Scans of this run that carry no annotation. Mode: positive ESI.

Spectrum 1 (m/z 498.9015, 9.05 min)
	226.9509 : 100
	158.9637 : 61
	497.3765 : 27
	364.4112 : 20
	349.8698 : 19
	455.3397 : 17
	362.9295 : 16
	292.9706 : 16
	455.2995 : 15
	294.9390 : 14
	378.9118 : 14
	240.9384 : 13
	446.3784 : 13
	451.3252 : 13
	226.9976 : 13
	288.9200 : 13
	497.3263 : 13
	279.9709 : 12

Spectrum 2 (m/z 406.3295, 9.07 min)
	406.3307 : 100
	360.3224 : 10
	158.9648 : 4
	404.3205 : 4
	142.1602 : 4
	241.0217 : 3
	348.3276 : 3
	361.3303 : 3
	350.1674 : 3
	90.9586 : 3
	270.9891 : 3
	348.9069 : 3
	360.7452 : 3
	286.2621 : 3
	353.8691 : 2
	219.1703 : 2
	391.3033 : 2
	277.8549 : 2

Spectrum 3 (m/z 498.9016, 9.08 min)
	226.9505 : 100
	227.9544 : 37
	158.9623 : 36
	497.3731 : 33
	362.9245 : 28
	454.2368 : 18
	496.3052 : 17
	228.9524 : 17
	252.8662 : 17
	294.9355 : 17
	201.0834 : 16
	485.7470 : 16
	282.7431 : 15
	166.9554 : 15
	497.3112 : 15
	90.9733 : 14
	442.2907 : 14
	264.1376 : 13

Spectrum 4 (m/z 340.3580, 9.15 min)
	340.3583 : 100
	321.3191 : 41
	338.3392 : 29
	323.2253 : 24
	97.0710 : 23
	113.0925 : 23
	111.8880 : 21
	183.8508 : 20
	303.3001 : 19
	170.1547 : 17
	315.7875 : 17
	324.7647 : 16
	205.0456 : 14
	296.3060 : 14
	240.2382 : 13
	278.2000 : 13
	100.0744 : 13
	228.8923 : 13

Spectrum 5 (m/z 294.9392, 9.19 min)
	226.9487 : 100
	90.9820 : 33
	158.9653 : 23
	219.8565 : 20
	293.2424 : 20
	293.1198 : 19
	137.0514 : 18
	110.9326 : 14
	293.2083 : 13
	293.1777 : 12
	293.2799 : 8
	283.7970 : 6

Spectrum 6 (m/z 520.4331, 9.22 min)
	520.4309 : 100
	298.2757 : 77
	299.2787 : 40
	385.1875 : 22
	354.3518 : 21
	121.1040 : 20
	270.9724 : 20
	271.2475 : 18
	324.3345 : 18
	326.3506 : 18
	407.1906 : 18
	252.8852 : 17
	270.2502 : 17
	455.3564 : 17
	271.9686 : 16
	450.3115 : 16
	218.9288 : 15
	517.3770 : 15

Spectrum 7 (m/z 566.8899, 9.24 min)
	226.9503 : 100
	362.9245 : 60
	90.9775 : 48
	430.9063 : 44
	158.9634 : 42
	187.1228 : 27
	349.2374 : 27
	363.9403 : 25
	208.0094 : 24
	362.2349 : 23
	497.3747 : 23
	365.9768 : 22
	430.9741 : 22
	345.2052 : 22
	197.2296 : 20
	228.9523 : 20
	262.9428 : 20
	337.7445 : 20

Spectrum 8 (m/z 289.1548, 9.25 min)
	289.1526 : 100
	232.8631 : 28
	287.1039 : 27

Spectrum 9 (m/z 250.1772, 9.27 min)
	250.1764 : 100
	82.0256 : 38
	229.0424 : 31

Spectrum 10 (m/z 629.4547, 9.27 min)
	313.1889 : 100
	627.4824 : 73
	214.1511 : 59
	627.4095 : 55
	627.5258 : 54
	626.4348 : 46
	612.9026 : 45
	330.2350 : 42
	193.1421 : 38
	593.9421 : 38
	442.7629 : 36
	329.2382 : 34
	330.7448 : 34
	378.2997 : 34
	173.1563 : 32
	367.3590 : 32
	625.9354 : 32
	579.4659 : 32

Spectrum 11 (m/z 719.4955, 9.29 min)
	719.4938 : 100
	716.5350 : 25
	717.5102 : 17
	226.9512 : 16
	695.9630 : 16
	715.5203 : 16
	698.4680 : 15
	685.2744 : 14
	325.2234 : 14
	716.8958 : 13
	447.9218 : 12
	705.6613 : 12
	675.6505 : 11
	362.2426 : 11
	696.0522 : 11
	515.8959 : 11
	280.1804 : 11
	331.1758 : 11

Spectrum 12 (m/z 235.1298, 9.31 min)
	235.1313 : 100
	189.8860 : 39
	199.8778 : 27

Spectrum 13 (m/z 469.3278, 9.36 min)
	466.5338 : 100
	469.3271 : 97
	467.3692 : 86
	252.1669 : 69
	467.5611 : 62
	417.2399 : 57
	467.2214 : 57
	266.9564 : 51
	307.9582 : 42
	467.7676 : 42
	118.9096 : 38
	336.9144 : 36
	382.2083 : 31
	399.2658 : 27
	232.0891 : 8

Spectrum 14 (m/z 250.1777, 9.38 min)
	250.1764 : 100
	165.0868 : 18
	158.9605 : 14

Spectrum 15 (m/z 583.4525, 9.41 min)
	583.4479 : 100
	447.8988 : 38
	226.9536 : 36
	580.4177 : 36
	448.9297 : 35
	174.0132 : 34
	198.0852 : 32
	310.8964 : 32
	433.3389 : 31
	161.1322 : 30
	256.0195 : 30
	246.1525 : 29
	430.8996 : 29
	493.0283 : 29
	581.0576 : 29
	158.9633 : 28
	401.9338 : 28
	225.0149 : 26

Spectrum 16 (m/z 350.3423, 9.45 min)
	350.3420 : 100
	198.1888 : 19
	195.1736 : 19
	95.0825 : 17
	97.0994 : 17
	142.1222 : 17
	224.2072 : 16
	205.1935 : 16
	333.3508 : 16
	332.3022 : 16
	137.1307 : 14
	161.1323 : 13
	239.0341 : 12
	259.2438 : 12
	315.3003 : 12
	264.9558 : 12
	308.1509 : 12
	333.3109 : 12

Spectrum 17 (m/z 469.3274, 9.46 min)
	469.3286 : 100
	200.9520 : 58
	294.3404 : 50
	376.8855 : 37
	393.3398 : 35
	402.9314 : 35
	243.9390 : 34
	467.5426 : 32
	466.5298 : 30
	421.2073 : 29
	265.9535 : 28
	467.4548 : 26
	268.9659 : 24
	345.1165 : 22
	467.3688 : 20
	202.2073 : 17
	357.2592 : 14
	429.3405 : 11

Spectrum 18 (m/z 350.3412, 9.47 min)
	350.3413 : 100
	193.1588 : 20
	165.1817 : 20
	207.1754 : 20
	134.1058 : 18
	226.9481 : 17
	321.3166 : 16
	322.3388 : 16
	188.0980 : 15
	216.9234 : 15
	279.2622 : 13
	224.0643 : 9
	330.9838 : 8
	348.0230 : 7
	224.1060 : 5
	87.0855 : 4

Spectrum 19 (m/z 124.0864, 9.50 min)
	124.0873 : 100
	105.9535 : 29
	83.0646 : 24
	98.0650 : 5

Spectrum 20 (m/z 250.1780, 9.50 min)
	250.1775 : 100
	249.1899 : 55
	249.1478 : 26
	250.1472 : 26

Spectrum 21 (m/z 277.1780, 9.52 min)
	277.1768 : 100
	255.0687 : 39
	254.0565 : 35
	264.1437 : 5

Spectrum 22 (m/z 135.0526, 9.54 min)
	135.0533 : 100
	95.0845 : 56
	133.0784 : 14
	121.0865 : 11

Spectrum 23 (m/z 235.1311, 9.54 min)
	235.1318 : 100
	187.9018 : 17
	207.9206 : 3

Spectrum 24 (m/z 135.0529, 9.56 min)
	135.0495 : 100
	99.9510 : 53
	121.0909 : 35

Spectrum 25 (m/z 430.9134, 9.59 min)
	226.9507 : 100
	158.9637 : 47
	90.9765 : 46
	156.1423 : 16
	338.3367 : 13
	429.1507 : 11
	221.2004 : 11
	227.9600 : 11
	302.2786 : 10
	98.8820 : 10
	294.9405 : 10
	310.2806 : 10
	388.3459 : 9
	132.9474 : 9
	362.9348 : 9
	296.9358 : 8
	321.3110 : 8
	184.8956 : 8

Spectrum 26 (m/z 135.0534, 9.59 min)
	135.0527 : 100
	131.9929 : 35

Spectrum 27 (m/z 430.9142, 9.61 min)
	226.9509 : 100
	90.9766 : 51
	227.9561 : 32
	311.3030 : 28
	429.3446 : 26
	163.1405 : 26
	384.3430 : 24
	362.9344 : 21
	428.3073 : 21
	294.9310 : 20
	363.1249 : 20
	388.3632 : 18
	216.1244 : 17
	158.9621 : 16
	235.1204 : 16
	383.2871 : 16
	428.3890 : 16
	339.3400 : 15

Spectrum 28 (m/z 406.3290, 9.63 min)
	406.3298 : 100
	360.3250 : 23
	389.2091 : 5
	272.6973 : 5
	134.9987 : 5
	134.0138 : 4
	309.0385 : 4
	158.9596 : 4
	246.2806 : 4
	123.1171 : 4
	334.2121 : 4
	402.4966 : 4
	361.3476 : 4
	217.7826 : 4
	361.3202 : 4
	90.9832 : 4
	360.1258 : 4
	319.2576 : 3

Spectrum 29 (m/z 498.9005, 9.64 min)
	226.9521 : 100
	158.9626 : 44
	294.9756 : 21
	90.9759 : 16
	90.9282 : 16
	345.9448 : 14
	363.0083 : 14
	107.0501 : 13
	411.2784 : 13
	457.2087 : 13
	388.8560 : 12
	389.1738 : 12
	225.7765 : 11
	362.9400 : 11
	387.2771 : 11
	362.1631 : 11
	232.9208 : 10
	116.1051 : 10

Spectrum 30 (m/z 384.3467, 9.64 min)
	338.3437 : 100
	339.3401 : 23
	116.9876 : 19
	338.1395 : 17
	205.1993 : 16
	321.3141 : 16
	296.2956 : 16
	304.2983 : 16
	246.0591 : 14
	149.1313 : 13
	251.2684 : 13
	125.1024 : 13
	167.1430 : 13
	382.2950 : 13
	164.9186 : 12
	343.1280 : 11
	96.0098 : 11
	235.2029 : 11

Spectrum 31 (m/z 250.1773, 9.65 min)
	250.1739 : 100
	181.9464 : 23

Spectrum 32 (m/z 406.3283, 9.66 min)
	406.3290 : 100
	360.3207 : 38
	361.3286 : 15
	354.2094 : 6
	394.2040 : 6
	244.7722 : 6
	362.3484 : 5
	151.1405 : 5
	317.2988 : 5
	358.3163 : 5
	135.0819 : 4
	260.2471 : 4
	395.9355 : 4
	94.0786 : 4
	348.3199 : 4
	392.1730 : 4
	404.3120 : 4
	268.9593 : 4

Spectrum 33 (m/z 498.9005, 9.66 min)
	226.9502 : 100
	158.9654 : 24
	453.3567 : 16
	362.9296 : 15
	295.9395 : 15
	435.2082 : 15
	427.3605 : 14
	90.9282 : 14
	432.8216 : 14
	90.9737 : 13
	198.1888 : 13
	258.1242 : 13
	226.9883 : 12
	252.8755 : 12
	269.1877 : 12
	365.1136 : 11
	428.9285 : 11
	497.1972 : 11

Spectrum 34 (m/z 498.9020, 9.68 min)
	226.9517 : 100
	158.9636 : 97
	362.9248 : 37
	296.9872 : 22
	430.9232 : 21
	456.8171 : 19
	294.9445 : 18
	429.3486 : 18
	364.9386 : 17
	227.9752 : 16
	226.9938 : 15
	280.9197 : 15
	391.3855 : 15
	437.2892 : 15
	435.2620 : 15
	252.8691 : 14
	228.9582 : 14
	314.2909 : 13

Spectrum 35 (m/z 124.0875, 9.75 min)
	124.0844 : 100
	105.9518 : 17
	79.9600 : 14

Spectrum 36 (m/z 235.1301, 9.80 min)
	235.1302 : 100
	207.8804 : 31
	187.8718 : 21
	113.1115 : 5
	147.9279 : 5

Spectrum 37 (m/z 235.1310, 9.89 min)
	235.1307 : 100
	224.3856 : 4

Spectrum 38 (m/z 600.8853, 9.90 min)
	226.9518 : 100
	294.9457 : 96
	362.9304 : 53
	101.0954 : 51
	158.9622 : 50
	90.9754 : 35
	586.8618 : 34
	175.1298 : 32
	534.4290 : 32
	566.9095 : 32
	597.4512 : 32
	407.7760 : 30
	298.9198 : 29
	498.9275 : 29
	322.3204 : 28
	430.9568 : 27
	235.1353 : 27
	498.8935 : 27

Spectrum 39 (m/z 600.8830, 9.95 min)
	226.9484 : 100
	424.9334 : 29
	90.9745 : 28
	226.9774 : 26
	362.9159 : 24
	366.9052 : 22
	533.3983 : 22
	368.1863 : 21
	585.8986 : 21
	265.9671 : 20
	388.8866 : 20
	598.2390 : 20
	320.8688 : 19
	359.4310 : 19
	566.8848 : 19
	203.9074 : 18
	294.9564 : 18
	232.9294 : 17

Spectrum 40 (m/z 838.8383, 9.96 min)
	226.9522 : 100
	566.8857 : 47
	158.9650 : 29
	431.9231 : 29
	634.8680 : 26
	702.8684 : 25
	430.9133 : 22
	833.1210 : 19
	703.8634 : 18
	818.3018 : 18
	362.9271 : 18
	770.8365 : 18
	166.0186 : 17
	820.0437 : 16
	90.9775 : 15
	500.9028 : 15
	780.3822 : 15
	391.9368 : 14

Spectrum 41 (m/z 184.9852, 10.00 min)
	143.9583 : 100
	161.9700 : 88
	143.9954 : 55
	114.9550 : 54
	163.9642 : 46
	125.9865 : 44
	140.9975 : 35
	84.9605 : 32
	115.9641 : 32
	117.9761 : 28
	132.9636 : 26
	98.9623 : 25
	162.9754 : 23
	145.9529 : 22
	116.9740 : 22
	139.9831 : 18
	99.9708 : 17
	117.9597 : 17

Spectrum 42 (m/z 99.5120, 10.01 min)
	88.0206 : 100
	97.0278 : 69
	98.0039 : 59
	97.0075 : 53
	82.0130 : 48
	74.9355 : 40
	90.9357 : 30
	80.9358 : 22
	89.1241 : 16

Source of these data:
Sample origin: Homo sapiens
Acquired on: maXis
Method: C18 reverse phase, ESI positive, maXis
Clinical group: healthy
Material: hand skin swab
Extract: ethanol-water (1:1)
Study: Trace detection of skin molecules on objects Volunteers 1-11 MS/MS Data
Tags: proteomics
